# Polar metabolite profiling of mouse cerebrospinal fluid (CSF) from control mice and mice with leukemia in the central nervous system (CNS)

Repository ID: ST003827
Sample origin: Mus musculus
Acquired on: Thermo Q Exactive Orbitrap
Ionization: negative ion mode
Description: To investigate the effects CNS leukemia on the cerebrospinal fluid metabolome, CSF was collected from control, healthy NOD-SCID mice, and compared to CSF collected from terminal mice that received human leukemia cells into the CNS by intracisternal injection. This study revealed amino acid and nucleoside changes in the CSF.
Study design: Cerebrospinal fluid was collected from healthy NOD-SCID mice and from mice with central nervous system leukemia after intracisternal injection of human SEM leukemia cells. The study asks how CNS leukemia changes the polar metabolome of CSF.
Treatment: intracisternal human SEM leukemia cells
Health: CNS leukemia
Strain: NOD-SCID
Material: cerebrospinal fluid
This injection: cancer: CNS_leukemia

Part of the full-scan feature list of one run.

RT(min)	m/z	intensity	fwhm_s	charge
5.10	273.976	5.6e7	109	-
5.10	155.000	4.0e7	105	-
5.10	257.967	2.2e7	106	-
5.10	123.999	1.2e7	101	-
5.10	305.970	5.9e6	61	-
5.13	233.982	1.1e7	89	-
5.13	135.986	7.3e6	119	-
5.15	171.015	5.4e6	71	-
5.18	153.992	9.2e6	16	-
5.18	261.974	5.8e6	4	-
5.21	139.989	2.3e7	19	-
5.21	257.996	1.9e7	91	-
5.23	110.991	5.0e7	16	-
5.23	138.020	3.0e7	111	-
5.23	398.956	9.5e6	52	-
5.23	244.973	7.9e6	91	-
5.26	106.996	1.2e7	113	-
5.26	258.000	7.9e6	62	-
5.29	395.968	7.1e8	117	-
5.29	306.986	7.0e8	111	-
5.29	153.997	6.1e8	114	-
5.29	394.993	2.7e7	106	-
5.29	227.005	1.9e7	103	-
5.29	213.992	1.9e7	109	-
5.29	162.002	5.8e6	106	-
5.36	261.980	3.0e7	109	-
5.36	215.995	6.6e6	103	-
5.38	260.993	3.6e7	107	-
5.39	197.987	1.9e8	114	-
5.39	260.981	3.4e7	109	-
5.39	352.971	3.4e7	109	-
5.39	155.993	3.0e7	113	-
5.39	232.974	1.9e7	105	-
5.39	147.030	1.8e7	16	-
5.39	154.985	1.1e7	122	-
5.39	171.988	9.1e6	109	-
5.39	105.019	9.0e6	16	-
5.39	185.969	6.9e6	60	-
5.39	129.019	5.5e6	14	-
5.42	169.992	1.8e8	113	-
5.42	260.987	3.0e7	25	-
5.42	139.989	2.4e7	6	-
5.42	153.992	9.0e6	24	-
5.42	151.981	8.4e6	106	-
5.44	394.939	3.2e7	113	-
5.44	257.993	1.5e7	84	-
5.44	398.968	9.6e6	46	-
5.46	395.000	1.1e7	100	-
5.47	308.981	6.9e7	106	-
5.47	277.996	1.0e7	74	-
5.47	394.924	5.9e6	46	-
5.52	394.966	4.2e9	118	-
5.52	396.960	3.5e8	118	1
5.52	98.743	7.3e6	127	-
5.52	394.752	5.3e6	7	-
5.55	306.967	5.6e6	28	-
5.55	791.000	5.4e6	56	-
5.58	276.988	3.7e7	97	-
5.58	301.011	1.1e7	91	-
5.58	216.979	7.9e6	100	-
5.58	261.996	6.8e6	30	-
5.63	793.942	6.0e7	82	-
5.63	309.985	9.0e6	95	-
5.66	790.942	8.0e8	86	1
5.66	87.885	3.1e7	70	-
5.66	394.945	2.5e7	112	-
5.66	87.883	1.8e7	70	-
5.66	87.996	9.3e6	81	-
5.66	795.939	6.3e6	46	-
5.67	321.985	1.2e7	68	-
5.68	307.989	9.0e7	111	-
5.68	794.939	2.3e7	84	-
5.71	122.991	5.5e7	16	-
5.71	139.989	1.9e7	6	-
5.71	198.990	1.4e7	111	-
5.71	274.980	9.5e6	99	-
5.73	293.052	1.4e7	8	-
5.73	257.963	7.2e6	14	-
5.73	153.992	6.8e6	5	-
5.75	272.002	1.1e7	14	-
5.76	228.013	2.4e7	15	-
5.76	758.971	1.5e7	49	1
5.76	305.052	8.5e6	24	-
5.76	103.040	8.2e6	22	-
5.76	153.992	7.3e6	16	-
5.84	89.024	2.6e8	6	-
5.84	269.039	1.0e7	37	-
5.95	89.024	3.1e8	13	-
5.95	105.019	2.0e7	17	-
5.97	135.030	2.4e7	36	-
5.97	137.105	6.3e6	19	-
6.13	169.992	3.8e7	13	-
6.16	138.986	6.7e7	11	-
6.16	122.991	9.4e6	14	-
6.21	89.024	3.7e8	17	-
6.21	129.019	7.5e6	30	-
6.29	362.993	5.2e7	42	1
6.29	275.013	3.4e7	49	1
6.40	105.019	2.0e7	10	-
6.40	90.028	1.4e7	38	-
6.61	89.024	4.7e8	27	1
6.63	187.042	1.3e8	27	1
6.63	186.046	3.1e7	29	-
6.63	261.042	1.5e7	33	1
6.63	145.014	8.9e6	45	-
6.63	223.082	8.4e6	21	1
6.69	153.997	5.7e7	8	-
6.69	583.016	5.8e6	31	1
6.77	153.997	5.0e7	8	-
6.77	129.019	7.5e6	10	-
6.82	89.025	2.3e8	6	-
6.87	105.019	1.9e7	43	-
6.95	89.024	1.3e8	8	-
6.95	101.024	5.5e6	59	-
7.00	153.997	5.7e7	18	-
7.00	257.982	4.2e7	3	1
7.00	350.976	8.4e6	3	1
7.00	138.986	5.4e6	6	-
7.06	111.009	9.5e6	14	-
7.06	177.041	6.4e6	75	-
7.11	129.019	1.3e7	21	-
7.16	307.048	6.0e6	9	1
7.19	163.025	3.3e7	10	1
7.19	75.009	3.2e7	6	-
7.19	335.043	3.1e7	6	1
7.19	257.982	1.3e7	3	-
7.19	334.047	6.9e6	6	-
7.21	323.062	9.2e6	6	1
7.22	173.009	1.5e8	24	-
7.22	128.035	1.7e7	11	1
7.22	111.009	1.3e7	13	-
7.22	291.053	8.1e6	3	1
7.22	377.037	7.9e6	4	1
7.22	301.057	5.3e6	10	1
7.24	364.992	6.0e8	6	1
7.24	321.001	1.7e7	8	1
7.24	363.038	7.1e6	17	-
7.24	331.068	5.3e6	11	1
7.24	89.025	1.5e8	8	-
7.24	119.035	2.7e7	10	1
7.24	235.046	1.7e7	6	1
7.24	203.020	1.4e7	17	-
7.24	247.027	1.1e7	6	1
7.24	174.013	1.0e7	24	-
7.24	193.035	8.6e6	11	-
7.24	490.990	6.7e6	4	1
7.24	207.051	6.3e6	17	-
7.24	165.997	6.3e6	10	-
7.24	120.999	6.2e6	8	-
7.24	187.025	5.4e6	13	-
7.24	189.041	5.3e6	10	-
7.26	317.019	1.9e7	5	1
7.26	520.964	1.3e7	6	1
7.27	124.991	2.0e8	6	1
7.27	159.011	5.1e7	8	1
7.27	192.052	2.2e7	8	-
7.27	101.024	1.8e7	21	-
7.27	172.025	1.5e7	6	1
7.27	217.036	1.3e7	10	1
7.27	158.014	1.2e7	6	-
7.27	142.999	1.1e7	11	1
7.27	411.025	8.1e6	5	1
7.27	76.012	6.7e6	10	-
7.27	231.051	6.3e6	9	1
7.27	203.037	5.8e6	6	-
7.29	335.062	6.1e7	14	1
7.29	285.025	1.7e7	7	1
7.29	289.057	7.8e6	10	-
7.30	75.009	2.9e8	8	-
7.30	161.009	4.7e7	5	-
7.30	115.004	1.3e7	6	-
7.30	154.015	7.5e6	14	-
7.30	211.025	6.5e6	11	1
7.30	127.004	5.9e6	22	-
7.32	245.011	7.6e6	6	1
7.32	99.009	3.3e7	10	1
7.32	331.012	2.3e7	5	1
7.32	333.028	8.1e6	6	-
7.32	307.067	7.7e6	13	1
7.32	330.016	6.4e6	5	-
7.32	323.026	5.6e6	5	-
7.34	274.000	5.6e6	13	-
7.35	233.030	1.1e7	8	-
7.35	263.041	6.0e6	17	-
7.38	115.004	9.1e7	10	1
7.39	361.023	2.0e7	8	1
7.40	191.020	6.4e7	13	1
7.40	129.019	4.5e7	14	1
7.40	391.033	2.6e7	6	1
7.40	383.048	1.2e7	9	1
7.40	390.037	6.0e6	6	-
7.40	360.026	5.9e6	8	-
7.43	100.040	6.4e6	79	-
7.48	105.019	4.2e7	17	-
7.51	275.041	7.7e6	14	-
7.51	303.036	6.8e6	14	-
7.56	293.052	7.9e7	35	1
7.56	261.062	4.5e7	19	1
7.56	171.030	8.2e6	22	-
7.56	375.075	7.2e6	25	1
7.56	182.046	7.1e6	14	1
7.56	563.108	5.6e6	7	1
7.61	105.019	5.6e8	5	-
7.64	135.030	2.0e7	67	-
7.67	106.023	2.9e7	24	-
7.67	105.015	5.4e6	11	-
7.69	107.024	7.4e6	24	-
7.72	253.002	1.1e7	23	-
7.72	105.023	5.7e6	18	1
7.74	407.065	1.6e7	27	1
7.77	219.032	3.4e8	27	-
7.77	218.036	8.8e7	25	-
7.80	220.035	2.3e7	25	-
7.85	105.019	5.8e8	14	-
7.88	94.981	7.0e6	32	-
7.93	135.030	2.7e7	8	-
7.93	329.033	5.5e6	15	-
7.95	305.033	1.5e7	25	-
7.95	320.044	5.5e6	19	1
7.96	257.031	1.2e7	16	1
7.99	190.036	7.4e7	37	-
7.99	130.015	5.8e7	35	1
7.99	215.020	1.3e7	22	-
7.99	129.019	1.1e7	10	-
8.01	249.043	4.5e7	8	1
8.01	304.049	1.3e7	13	-
8.01	323.063	1.2e7	23	1
8.01	248.046	1.2e7	6	1
8.01	293.068	7.3e6	11	-
8.04	88.004	2.0e7	16	-
8.06	394.966	1.9e8	3	1
8.06	306.986	1.8e7	3	1
8.06	257.982	1.3e7	3	1
8.07	135.030	5.2e7	16	-
8.07	276.041	1.7e7	10	-
8.07	279.053	5.9e6	8	1
8.08	277.038	7.0e7	10	1
8.09	103.004	2.6e7	5	-
8.11	363.038	6.4e6	13	1
8.11	465.070	5.6e6	12	1
8.12	94.981	8.1e6	30	-
8.12	192.052	7.1e6	30	1
8.14	129.019	8.7e6	13	-
8.14	362.054	8.1e6	14	-
8.19	369.014	1.0e7	21	-
8.20	335.043	5.3e8	14	1
8.20	334.047	1.3e8	15	-
8.20	103.004	1.0e8	8	-
8.20	291.053	7.2e6	13	-
8.22	394.966	4.0e8	3	1
8.22	306.986	3.8e7	3	1
8.22	257.982	2.6e7	3	1
8.22	153.031	6.5e6	38	1
8.28	163.025	4.4e8	13	-
8.30	154.015	2.5e7	63	-
8.30	222.062	1.4e7	11	1
8.36	201.041	6.0e6	32	-
8.38	133.014	1.2e7	27	-
8.41	103.004	1.3e8	13	-
8.41	173.009	1.5e7	30	-
8.41	202.055	8.2e6	11	-
8.44	394.966	1.9e8	3	1
8.44	201.052	1.1e8	10	-
8.44	306.986	2.4e7	3	1
8.44	257.982	1.9e7	3	-
8.45	365.085	1.1e7	13	1
8.46	167.021	5.8e6	11	-
8.49	394.966	2.7e8	3	1
8.49	337.059	4.2e7	23	1
8.49	306.986	2.6e7	3	1
8.49	101.024	1.2e7	56	-
8.49	336.062	9.9e6	22	-
8.49	277.038	9.3e6	3	-
8.49	291.084	5.9e6	17	-
8.49	257.982	5.5e6	3	-
8.52	96.970	1.8e7	11	-
8.54	165.040	3.3e8	11	1
8.54	309.064	4.7e7	15	1
8.54	280.056	2.7e7	12	-
8.54	459.046	1.1e7	9	1
8.54	329.073	1.0e7	10	1
8.54	117.019	7.5e6	17	-
8.54	163.032	7.1e6	16	-
8.54	163.019	6.9e6	11	-
8.54	349.040	5.3e6	13	-
8.57	135.030	2.7e9	11	1
8.57	163.025	1.3e9	16	1
8.57	279.053	3.2e8	13	-
8.57	103.004	2.8e8	13	1
8.57	278.057	7.9e7	13	-
8.57	327.057	5.3e7	13	1
8.57	299.062	1.8e7	10	1
8.57	313.024	1.6e7	8	-
8.57	271.067	1.3e7	8	-
8.57	308.067	1.2e7	13	1
8.57	487.040	1.1e7	11	1
8.57	323.008	9.6e6	10	1
8.57	281.058	6.1e6	12	1
8.57	295.013	5.4e6	7	-
8.61	307.048	2.5e8	24	-
8.61	341.019	1.5e7	14	1
8.62	395.969	2.1e7	3	1
8.62	396.961	1.3e7	3	1
8.62	135.072	5.9e6	5	-
8.65	306.052	6.0e7	24	-
8.65	308.051	2.6e7	23	-
8.65	115.004	1.5e7	5	-
8.65	323.063	1.3e7	14	1
8.65	321.083	8.3e6	10	-
8.69	309.047	7.2e7	7	1
8.69	281.052	2.7e7	11	1
8.70	190.036	5.2e7	13	-
8.70	96.970	2.8e7	17	-
8.70	407.065	1.5e7	8	-
8.70	226.939	8.1e6	6	1
8.70	224.941	7.1e6	8	-
8.72	289.037	5.4e6	7	1
8.73	145.008	2.0e7	13	-
8.73	145.060	7.3e6	11	-
8.73	317.033	6.2e6	7	-
8.73	144.967	5.9e6	8	-
8.75	235.046	4.8e7	9	1
8.75	145.019	1.7e7	13	-
8.77	285.025	1.4e7	15	1
8.77	379.070	1.1e7	13	-
8.78	145.014	3.3e9	14	1
8.78	115.004	8.5e7	14	-
8.78	180.991	5.8e7	14	1
8.78	291.036	5.1e7	12	1
8.78	363.038	5.0e7	10	1
8.78	362.042	1.3e7	8	-
8.78	435.060	8.9e6	8	1
8.78	127.004	6.5e6	22	-
8.81	87.009	1.6e7	11	-
8.81	142.999	1.2e7	17	-
8.81	145.022	8.7e6	21	-
8.83	145.009	2.3e7	10	-
8.83	145.010	1.9e7	6	-
8.83	71.014	9.7e6	19	-
8.83	152.996	5.8e6	27	-
8.85	391.033	4.9e7	7	1
8.85	337.042	4.7e7	10	1
8.86	191.020	1.4e8	11	1
8.86	129.019	1.0e8	13	1
8.86	383.048	3.5e7	8	1
8.86	231.051	2.2e7	8	1
8.86	390.037	1.3e7	8	-
8.86	99.009	1.0e7	16	-
8.86	308.099	8.6e6	13	1
8.86	145.062	6.5e6	11	-
8.88	183.007	1.2e7	29	-
8.90	379.033	9.2e6	8	1
8.90	325.042	5.3e6	11	1
8.91	365.054	6.4e7	8	1
8.91	305.052	3.6e7	14	-
8.91	364.058	1.6e7	7	-
8.91	351.038	5.5e6	10	1
8.91	371.047	5.3e6	8	1
8.94	394.966	1.2e9	3	1
8.94	306.986	1.3e8	3	1
8.94	277.037	1.2e7	5	-
8.94	586.994	1.1e7	4	1
8.94	169.992	8.7e6	6	-
8.94	155.001	6.7e6	97	-
8.94	364.992	5.5e6	3	-
8.96	215.033	1.2e8	30	1
8.96	161.009	6.4e7	16	-
8.96	96.970	3.8e7	19	-
8.96	87.009	3.5e7	17	1
8.96	98.967	1.6e7	29	-
8.96	311.062	1.5e7	10	1
8.96	179.020	1.2e7	16	-
8.96	231.062	9.5e6	11	-
8.96	234.062	8.1e6	11	-
8.96	334.076	7.5e6	17	1
8.96	237.062	5.5e6	19	-
8.99	167.045	1.1e7	11	-
8.99	165.048	7.4e6	10	-
8.99	195.051	6.5e6	11	-
8.99	331.089	6.1e6	8	-
9.02	165.041	9.3e8	13	1
9.04	339.075	3.7e8	12	1
9.04	338.078	9.2e7	11	-
9.04	353.054	2.9e7	16	-
9.04	352.058	7.2e6	16	-
9.04	293.052	1.3e7	27	-
9.04	71.014	7.3e6	33	-
9.04	335.062	5.8e6	16	-
9.07	89.024	2.0e7	41	1
9.10	394.966	2.5e8	3	1
9.10	337.059	4.8e7	19	1
9.10	309.064	4.6e7	19	1
9.10	306.986	2.5e7	3	1
9.10	307.048	1.7e7	3	1
9.10	336.063	1.3e7	17	-
9.10	279.053	1.2e7	3	1
9.10	308.068	1.2e7	17	-
9.10	103.004	8.1e6	21	-
9.10	179.056	8.1e6	14	-
9.10	363.038	7.2e6	3	1
